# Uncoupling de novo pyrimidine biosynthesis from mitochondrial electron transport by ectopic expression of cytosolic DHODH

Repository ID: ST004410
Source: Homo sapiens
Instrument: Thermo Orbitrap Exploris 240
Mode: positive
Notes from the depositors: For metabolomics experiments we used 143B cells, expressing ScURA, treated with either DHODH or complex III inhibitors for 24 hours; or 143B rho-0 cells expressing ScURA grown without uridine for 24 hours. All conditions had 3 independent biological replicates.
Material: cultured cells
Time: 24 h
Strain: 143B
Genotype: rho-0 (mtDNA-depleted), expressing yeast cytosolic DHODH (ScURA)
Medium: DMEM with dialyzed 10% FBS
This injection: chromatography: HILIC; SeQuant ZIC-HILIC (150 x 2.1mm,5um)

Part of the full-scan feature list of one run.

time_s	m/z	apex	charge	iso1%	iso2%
309	475.133	1.1e5	1	24	-
309	221.092	9.9e4	-	-	-
309	220.118	7.9e4	-	-	-
309	443.229	7.1e4	-	-	-
309	219.076	6.6e4	-	-	-
309	189.068	6.3e4	-	-	-
309	159.092	1.1e6	1	13	-
309	409.187	2.4e5	1	29	-
309	216.066	2.4e5	-	-	-
309	146.060	1.9e5	-	-	-
309	212.099	1.5e5	-	-	-
310	342.202	6.5e4	-	-	-
310	252.095	6.0e4	-	-	-
310	160.076	6.0e4	-	-	-
311	250.051	7.3e5	1	9	7
311	235.080	2.7e5	1	9	-
311	205.091	1.4e5	-	-	-
311	188.075	1.3e5	-	-	-
311	286.661	1.0e5	-	-	-
311	177.087	7.3e4	-	-	-
312	206.094	1.4e5	-	-	-
312	205.102	1.3e5	-	-	-
312	130.065	7.8e4	-	-	-
312	175.087	6.4e4	-	-	-
314	384.180	1.4e5	-	-	-
314	315.159	9.5e4	-	-	-
314	289.054	8.5e4	-	-	-
315	261.144	1.9e5	1	15	-
315	227.114	9.2e4	-	-	-
316	85.076	4.5e5	-	-	-
316	98.071	2.2e5	-	-	-
316	103.087	2.2e5	-	-	-
318	194.048	9.5e5	-	-	-
318	244.093	1.2e5	-	-	-
321	128.954	8.9e4	-	-	-
322	266.075	1.2e5	-	-	-
323	257.150	1.0e5	-	-	-
323	295.129	8.9e4	-	-	-
323	112.051	6.9e4	-	-	-
323	146.027	6.7e4	-	-	-
324	158.027	8.4e4	-	-	-
324	367.144	6.9e4	-	-	-
324	196.044	6.6e4	-	-	-
325	297.181	2.3e5	-	-	-
325	322.187	8.5e4	-	-	-
326	85.076	6.5e5	-	-	-
326	103.087	4.1e5	-	-	-
326	98.071	2.8e5	-	-	-
326	101.071	1.3e5	-	-	-
327	202.043	7.8e4	-	-	-
327	223.180	6.2e4	-	-	-
328	127.050	4.0e5	-	-	-
328	118.082	1.8e5	-	-	-
328	222.097	1.0e5	-	-	-
329	195.123	5.5e5	-	-	-
329	105.074	2.5e5	-	-	-
330	203.139	8.4e5	1	10	-
330	385.256	1.7e5	1	22	-
330	230.113	9.4e4	-	-	-
330	260.053	7.6e4	-	-	-
330	245.083	7.4e4	-	-	-
331	204.087	2.2e5	-	-	-
331	357.221	1.2e5	-	-	-
331	186.076	1.0e5	-	-	-
331	707.542	7.0e4	-	-	-
331	214.634	6.1e4	-	-	-
332	244.129	4.5e5	-	-	-
332	162.050	2.8e5	-	-	-
332	212.089	2.1e5	-	-	-
332	455.167	8.3e4	-	-	-
332	430.255	6.9e4	-	-	-
333	244.079	6.6e5	-	-	-
333	746.606	9.9e4	1	55	-
333	107.967	6.5e4	-	-	-
333	785.588	6.4e4	-	-	-
333	357.250	6.0e4	-	-	-
334	761.589	3.7e5	1	33	-
334	218.113	2.7e5	-	-	-
334	194.122	1.2e5	-	-	-
334	373.138	1.2e5	-	-	-
334	195.051	8.2e4	-	-	-
334	301.111	7.8e4	-	-	-
334	131.082	6.8e4	-	-	-
335	356.218	8.0e5	-	-	-
335	786.601	4.1e5	1	49	15
335	758.570	3.2e5	-	-	-
335	126.133	2.3e5	-	-	-
335	733.557	2.2e5	1	26	-
335	248.124	9.6e4	-	-	-
335	746.570	9.4e4	1	42	-
335	174.039	7.2e4	-	-	-
335	291.085	6.9e4	-	-	-
335	318.155	6.8e4	-	-	-
335	336.181	6.5e4	-	-	-
335	309.161	6.2e4	-	-	-
335	212.104	6.0e4	-	-	-
336	195.123	5.7e5	-	-	-
336	118.083	4.9e5	-	-	-
336	118.090	1.8e5	-	-	-
336	365.105	1.1e5	-	-	-
336	73.078	9.0e4	-	-	-
336	128.143	8.0e4	-	-	-
336	806.570	6.5e4	-	-	-
337	118.089	6.1e5	-	-	-
337	130.086	5.5e5	-	-	-
337	220.118	5.5e5	-	-	-
337	166.086	5.1e5	-	-	-
337	128.141	3.0e5	-	-	-
337	127.134	1.6e5	-	-	-
337	706.539	1.6e5	-	-	-
337	159.113	1.3e5	-	-	-
337	808.585	1.3e5	1	63	-
337	411.285	1.1e5	-	-	-
337	270.106	7.1e4	-	-	-
337	120.081	6.8e4	-	-	-
337	313.067	6.8e4	-	-	-
337	245.133	6.0e4	-	-	-
337	760.586	8.1e5	-	-	-
337	125.130	7.9e5	-	-	-
337	203.103	4.0e5	-	-	-
337	216.030	1.9e5	-	-	-
337	784.586	1.2e5	-	-	-
337	226.926	9.5e4	-	-	-
337	500.297	7.8e4	-	-	-
337	167.163	7.8e4	-	-	-
337	365.272	7.0e4	-	-	-
337	352.172	6.4e4	-	-	-
338	257.074	6.1e5	1	12	-
338	732.554	4.8e5	-	-	-
338	218.114	2.5e5	-	-	-
338	759.573	1.7e5	-	-	-
338	147.076	1.6e5	-	-	-
338	273.048	1.5e5	-	-	-
338	419.336	7.7e4	-	-	-
338	810.600	7.2e4	1	70	-
338	246.134	6.3e4	-	-	-
339	79.125	2.1e5	-	-	-
339	260.197	1.2e5	-	-	-
340	240.095	4.3e5	1	9	-
340	364.268	4.0e5	-	-	-
340	62.098	1.2e5	-	-	-
340	321.117	6.1e4	-	-	-
341	241.118	2.2e5	-	-	-
343	194.048	7.6e5	-	-	-
343	170.100	1.5e5	-	-	-
344	288.203	4.5e5	1	12	-
344	207.098	7.5e4	-	-	-
345	273.181	1.9e5	-	-	-
346	423.183	9.1e4	-	-	-
346	146.081	8.5e4	-	-	-
349	205.118	1.1e5	-	-	-
349	371.123	1.0e5	-	-	-
350	90.091	3.4e5	-	-	-
350	282.120	2.2e5	-	-	-
351	117.068	3.8e5	-	-	-
352	225.168	6.8e4	-	-	-
352	124.897	6.1e4	-	-	-
353	146.165	2.9e5	1	12	-
353	208.170	2.8e5	1	24	-
353	104.107	7.3e4	-	-	-
354	231.134	1.6e5	-	-	-
354	240.144	9.2e4	-	-	-
355	138.053	2.9e5	-	-	-
355	160.108	1.8e5	-	-	-
355	253.116	1.2e5	-	-	-
355	154.026	9.7e4	-	-	-
355	297.080	9.7e4	-	-	-
355	498.281	9.5e4	-	-	-
355	157.097	8.2e4	-	-	-
355	333.057	6.8e4	-	-	-
355	407.099	6.7e4	-	-	-
356	354.202	3.1e5	1	22	-
356	160.034	2.9e5	-	-	-
357	117.068	4.9e5	-	-	-
357	373.075	8.3e4	-	-	-
357	158.165	6.1e4	-	-	-
358	116.074	5.0e5	-	-	-
358	220.118	2.8e5	-	-	-
358	309.148	2.5e5	-	-	-
358	116.088	1.8e5	-	-	-
358	116.077	1.8e5	-	-	-
358	116.064	1.4e5	-	-	-
358	116.060	8.3e4	-	-	-
358	116.080	7.6e4	-	-	-
359	195.123	5.4e5	-	-	-
360	130.159	3.3e5	-	-	-
360	91.095	1.1e5	-	-	-
360	166.072	9.2e4	-	-	-
360	722.017	8.5e4	-	-	-
360	258.011	6.0e4	-	-	-
361	306.081	6.5e4	-	-	-
361	279.993	6.1e4	-	-	-
362	277.199	2.4e5	-	-	-
362	80.948	2.1e5	-	-	-
362	345.003	7.6e4	-	-	-
362	411.995	6.1e4	-	-	-
363	292.036	2.8e5	-	-	-
363	349.994	1.0e5	-	-	-
364	294.033	1.0e5	-	-	-
364	354.036	2.1e5	-	-	-
